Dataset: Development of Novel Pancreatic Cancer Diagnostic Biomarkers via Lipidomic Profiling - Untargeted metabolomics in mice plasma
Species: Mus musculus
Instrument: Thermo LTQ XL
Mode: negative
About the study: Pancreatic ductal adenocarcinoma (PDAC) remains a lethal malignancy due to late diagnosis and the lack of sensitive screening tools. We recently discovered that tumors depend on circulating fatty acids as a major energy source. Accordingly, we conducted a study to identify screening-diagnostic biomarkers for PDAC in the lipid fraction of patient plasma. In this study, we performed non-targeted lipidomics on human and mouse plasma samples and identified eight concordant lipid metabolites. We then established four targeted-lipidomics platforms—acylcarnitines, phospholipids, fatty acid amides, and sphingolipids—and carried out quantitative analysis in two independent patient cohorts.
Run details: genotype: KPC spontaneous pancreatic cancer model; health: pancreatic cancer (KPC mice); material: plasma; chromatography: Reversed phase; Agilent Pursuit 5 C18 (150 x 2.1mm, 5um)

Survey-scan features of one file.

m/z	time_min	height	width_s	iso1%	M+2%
417.2	4.09	2.0e5	4	-	-
433.3	4.10	1.9e5	4	-	-
530.3	4.10	1.8e5	7	-	-
298.2	4.10	1.6e5	3	-	-
254.2	4.10	1.2e5	2	-	-
299.3	4.11	3.1e5	9	-	-
285.2	4.11	2.1e5	10	-	-
325.3	4.11	1.0e5	4	-	-
297.2	4.12	1.0e5	4	-	-
205.0	4.14	1.1e5	3	-	-
566.3	4.15	1.1e6	5	30	-
506.3	4.15	9.0e4	2	-	-
556.3	4.16	8.1e4	3	-	-
478.3	4.17	3.5e5	4	-	-
465.3	4.19	5.0e6	7	31	4
169.0	4.19	1.2e5	22	-	-
271.2	4.20	3.9e5	4	-	-
377.3	4.22	2.8e5	4	-	-
533.3	4.22	1.5e5	6	-	-
433.3	4.22	6.0e5	4	25	-
298.2	4.23	6.2e5	4	-	-
493.4	4.26	1.5e5	4	-	-
479.3	4.28	1.9e5	7	-	-
173.0	4.29	8.5e4	7	-	-
447.3	4.32	2.2e6	5	28	4
312.3	4.32	1.7e6	5	19	-
268.2	4.32	9.2e5	5	17	-
554.3	4.32	2.0e5	5	-	-
493.3	4.36	9.8e4	3	-	-
249.0	4.36	8.1e4	3	-	-
526.3	4.37	1.1e5	3	-	-
327.2	4.39	1.3e6	3	23	-
735.6	4.40	1.1e5	5	-	-
745.6	4.41	1.8e5	7	-	-
569.4	4.41	1.4e5	4	-	-
191.0	4.42	4.0e5	4	-	-
669.6	4.43	2.4e5	9	39	-
659.5	4.43	1.9e5	7	44	-
303.2	4.46	3.2e5	3	-	-
349.3	4.48	1.2e6	3	20	-
113.0	4.48	4.0e5	10	-	-
351.3	4.48	3.9e5	3	-	-
359.3	4.48	1.9e5	2	-	-
363.2	4.49	1.4e6	2	-	-
347.3	4.50	8.3e5	4	23	-
313.3	4.50	3.1e5	12	-	-
363.2	4.51	2.7e6	3	22	-
299.3	4.51	3.8e5	4	-	-
341.3	4.51	3.2e5	11	-	-
327.3	4.51	3.2e5	11	-	-
355.3	4.51	2.2e5	10	-	-
279.2	4.52	1.1e6	4	20	-
389.2	4.52	2.5e5	4	-	-
326.3	4.53	4.8e5	4	-	-
569.4	4.53	4.0e5	7	-	-
405.3	4.53	2.8e5	3	-	-
282.2	4.53	2.4e5	7	-	-
461.3	4.54	5.8e5	4	-	-
480.3	4.55	7.6e5	4	25	-
374.2	4.55	7.3e5	7	24	-
568.4	4.56	1.3e6	7	-	-
239.2	4.56	1.6e5	6	-	-
283.3	4.56	1.2e5	2	-	-
389.3	4.57	4.9e5	4	-	-
205.0	4.59	6.7e5	5	-	-
173.0	4.59	1.6e5	7	-	-
330.2	4.64	1.2e5	3	-	-
169.0	4.65	1.1e5	9	-	-
326.3	4.68	2.5e6	4	20	-
461.3	4.69	2.7e6	4	27	4
299.3	4.71	2.1e5	5	-	-
363.3	4.73	2.3e5	2	-	-
113.0	4.74	4.1e5	6	-	-
377.3	4.74	2.9e5	4	-	-
282.2	4.74	2.1e5	3	-	-
249.0	4.74	1.9e5	5	-	-
255.2	4.76	3.8e5	4	-	-
265.0	4.76	2.0e5	2	-	-
339.2	4.77	2.1e5	2	-	-
475.3	4.78	1.2e7	5	30	4
340.3	4.78	8.5e6	5	21	2
296.3	4.78	4.4e6	5	18	-
431.3	4.78	2.2e5	4	-	-
374.2	4.80	5.0e5	5	-	-
115.6	4.80	1.5e5	9	-	-
404.3	4.83	5.6e5	5	-	-
281.2	4.83	5.5e5	5	-	-
857.5	4.83	4.7e5	6	46	-
539.3	4.84	4.6e5	5	35	-
327.3	4.84	3.1e5	12	-	-
355.3	4.85	3.6e5	18	-	-
365.2	4.85	2.6e5	9	-	-
313.3	4.85	1.6e5	8	-	-
465.3	4.86	4.1e5	7	-	-
341.3	4.86	3.9e5	14	-	-
369.3	4.86	3.4e5	15	-	-
883.5	4.86	2.0e5	5	-	-
833.5	4.86	2.0e5	5	-	-
392.3	4.86	1.8e5	2	-	-
383.4	4.87	2.3e5	17	-	-
